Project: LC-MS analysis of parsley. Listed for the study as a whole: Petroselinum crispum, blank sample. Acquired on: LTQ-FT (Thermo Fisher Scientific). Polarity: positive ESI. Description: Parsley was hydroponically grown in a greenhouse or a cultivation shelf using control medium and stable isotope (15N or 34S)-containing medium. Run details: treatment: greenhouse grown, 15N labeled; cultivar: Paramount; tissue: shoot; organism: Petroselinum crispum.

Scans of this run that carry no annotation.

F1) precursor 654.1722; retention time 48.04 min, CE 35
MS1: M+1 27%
m/z = 271.0825 272.1390 273.0691 274.1654 370.2144 404.1899 405.1599 406.1848 519.1240 520.2342 521.2449 522.1148 636.2079
Abund = 4089 5366 3723 1548 247 643 521 776 428 3137 4822 10000 692

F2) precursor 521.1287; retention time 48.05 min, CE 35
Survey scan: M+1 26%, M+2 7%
m/z = 153.0303 194.9973 271.0953 272.0836 273.0463 297.1254 315.0454 339.1649 381.1213 383.1431 485.0608 503.0189
Abund = 341 211 792 787 10000 384 845 476 746 279 1299 1638

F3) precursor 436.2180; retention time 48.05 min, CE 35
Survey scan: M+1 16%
m/z = 207.2063 270.9424 308.1457 316.1706 340.3997 341.3061 345.4038 363.2061 377.1369 377.9354 393.1608 406.3025 408.2680 409.1399 418.2485 419.4834 422.1086
Abund = 5240 2875 2721 7115 2696 4939 4698 10000 1806 3783 4210 5064 6663 9269 1630 3489 4048

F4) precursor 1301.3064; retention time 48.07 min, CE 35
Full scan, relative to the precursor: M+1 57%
m/z = 519.2538 651.0649 651.9794 946.3589 961.2360 1080.3196 1127.3521 1170.2134 1252.4628 1259.7164 1266.0696 1285.2937
Abund = 2551 3545 10000 1876 4104 2444 2800 1343 1598 1289 1216 3643

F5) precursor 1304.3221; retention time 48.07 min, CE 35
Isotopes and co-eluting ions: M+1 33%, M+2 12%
m/z = 1258.6782 1259.6165 1270.9388 1274.7322 1287.0122
Abund = 10000 2419 2747 6592 5024

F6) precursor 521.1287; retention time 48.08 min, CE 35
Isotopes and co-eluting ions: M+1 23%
m/z = 153.0474 195.0956 271.1544 272.2265 273.1394 297.1130 315.0490 339.1843 381.1760 383.1853 485.0883 503.1561
Abund = 319 228 1009 951 10000 543 1096 519 675 346 1078 1785

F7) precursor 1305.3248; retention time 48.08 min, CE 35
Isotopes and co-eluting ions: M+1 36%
m/z = 1143.4312 1222.2590
Abund = 6006 10000

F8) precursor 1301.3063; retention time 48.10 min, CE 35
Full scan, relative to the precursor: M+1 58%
m/z = 520.5294 651.1272 651.8344 866.7028 978.2360 1108.1804 1170.2197 1184.1455 1217.4490 1252.3805 1259.4425 1284.4226 1285.1064
Abund = 1371 10000 1984 1836 4258 3674 2391 1703 2761 2292 1842 5093 2095

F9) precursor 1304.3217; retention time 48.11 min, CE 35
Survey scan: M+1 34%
m/z = 833.0021 1127.0779 1139.5854 1286.2487
Abund = 7134 10000 7114 7861

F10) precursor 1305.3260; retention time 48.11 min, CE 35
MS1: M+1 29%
m/z = 914.5918 1209.2648
Abund = 10000 6455

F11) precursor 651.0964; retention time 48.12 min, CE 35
m/z = 271.0529 403.2093 433.0666 475.2354 519.1124 565.0531
Abund = 10000 406 401 282 6948 447

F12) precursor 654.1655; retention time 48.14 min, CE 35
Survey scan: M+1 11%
m/z = 271.0925 272.0313 273.0544 274.1567 434.1655 435.0837 436.1709 476.2729 477.2131 478.1605 504.1350 519.3201 520.3198 521.2231 522.1371 565.8566 566.9532 568.1620 636.2085
Abund = 7793 9707 6665 3533 528 349 567 238 259 605 211 825 3254 3972 10000 292 397 1130 267

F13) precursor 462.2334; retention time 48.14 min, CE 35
m/z = 151.1465 170.1482 181.1862 192.9226 204.9500 207.0467 217.1827 219.0236 249.1573 287.2185 289.1840 314.1589 336.0673 380.7825 399.1909 403.1148 416.4197 425.9523 435.5230 444.4063 447.4826
Abund = 7974 1531 8179 4143 1676 2448 3997 2913 4734 3313 1680 4614 2142 10000 9429 3064 4871 2449 4111 2142 6494

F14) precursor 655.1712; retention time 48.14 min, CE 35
m/z = 230.9805 271.0764 272.0458 273.1277 274.1220 275.0819 325.2248 405.3375 435.3671 437.1822 477.4172 478.1281 479.1910 493.2159 504.9344 519.0096 520.2593 521.1318 522.0834 523.1688 567.2869 568.2670 569.1152 611.2341 619.6754 637.2686
Abund = 319 8931 9214 10000 3784 3022 236 367 431 304 208 737 443 267 380 259 1244 4824 4121 9858 444 901 1183 363 504 1259

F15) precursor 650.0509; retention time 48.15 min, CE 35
m/z = 229.1227 467.3610 492.1562 495.1041 587.2451 599.9442 617.9130 620.9496 634.3303
Abund = 769 942 10000 4050 856 5034 5518 1256 1376

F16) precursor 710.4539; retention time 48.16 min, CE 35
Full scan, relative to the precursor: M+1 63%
m/z = 220.9700 223.1899 309.0623 353.0228 396.9013 441.2880 499.3258 590.9653 622.3943 649.1175 692.5525 693.2072
Abund = 244 229 718 676 350 202 216 201 240 414 209 10000

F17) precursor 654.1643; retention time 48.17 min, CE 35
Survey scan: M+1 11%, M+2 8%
m/z = 271.1605 272.1451 273.0524 274.0650 434.1009 435.1443 436.1798 477.1497 478.1483 519.0535 520.2107 521.1107 522.0974 566.0950 567.1544 568.1563 636.0052
Abund = 9077 10000 6108 3640 609 478 695 314 420 574 3059 4126 9341 261 318 1099 343

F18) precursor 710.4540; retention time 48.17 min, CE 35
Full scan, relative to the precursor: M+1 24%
m/z = 337.3428 472.1907 576.1761 577.3544 616.4012 693.3962
Abund = 7959 6631 4187 10000 6313 4634

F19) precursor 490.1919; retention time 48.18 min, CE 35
m/z = 232.1602 367.1110 447.4348 459.8921
Abund = 10000 7432 5830 7432

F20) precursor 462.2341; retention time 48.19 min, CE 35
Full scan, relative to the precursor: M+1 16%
m/z = 286.2327 327.7758 420.2039 430.0114 444.1063
Abund = 10000 6260 5938 5557 5845

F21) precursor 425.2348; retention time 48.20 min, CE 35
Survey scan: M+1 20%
m/z = 147.0148 203.0928 205.0925 206.0546 261.1755 279.1844 303.1457 407.2634
Abund = 1782 502 10000 207 496 2854 215 3838

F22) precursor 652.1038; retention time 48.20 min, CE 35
m/z = 271.0902 272.0461 433.0259 475.1543 519.1160 520.1184 565.0314 566.0320
Abund = 10000 2651 435 295 5420 2263 503 231

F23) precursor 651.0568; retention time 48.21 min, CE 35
m/z = 271.0924 433.1516 475.1084 519.1224 565.0321
Abund = 10000 525 309 5503 576

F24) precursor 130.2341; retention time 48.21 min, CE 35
m/z = 56.9492 73.9237 83.8938 102.0852 109.9280 112.0002
Abund = 560 1736 10000 222 441 915

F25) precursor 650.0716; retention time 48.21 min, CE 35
m/z = 343.2841 618.3134 620.5040 621.5397
Abund = 4771 10000 4377 6782

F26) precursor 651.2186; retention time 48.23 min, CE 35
m/z = 271.0694 403.1861 433.1487 475.1340 519.0516 565.2036
Abund = 10000 204 536 354 6392 502

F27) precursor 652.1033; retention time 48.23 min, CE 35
m/z = 271.0574 272.0442 403.1068 433.0220 475.1290 519.1080 520.1285 565.0598
Abund = 10000 2379 202 388 361 5669 2073 568

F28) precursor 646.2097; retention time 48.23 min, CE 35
m/z = 584.1370
Abund = 10000

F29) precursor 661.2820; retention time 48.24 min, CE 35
m/z = 287.3152 299.0556 304.7016 485.6774 523.4802 537.2585 587.1186 602.6390 629.5450 632.3538 633.1129 643.3691
Abund = 3201 4773 10000 3608 3010 4214 8569 4412 1985 2192 5747 8560

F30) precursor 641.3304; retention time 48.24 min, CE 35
m/z = 277.1428
Abund = 10000
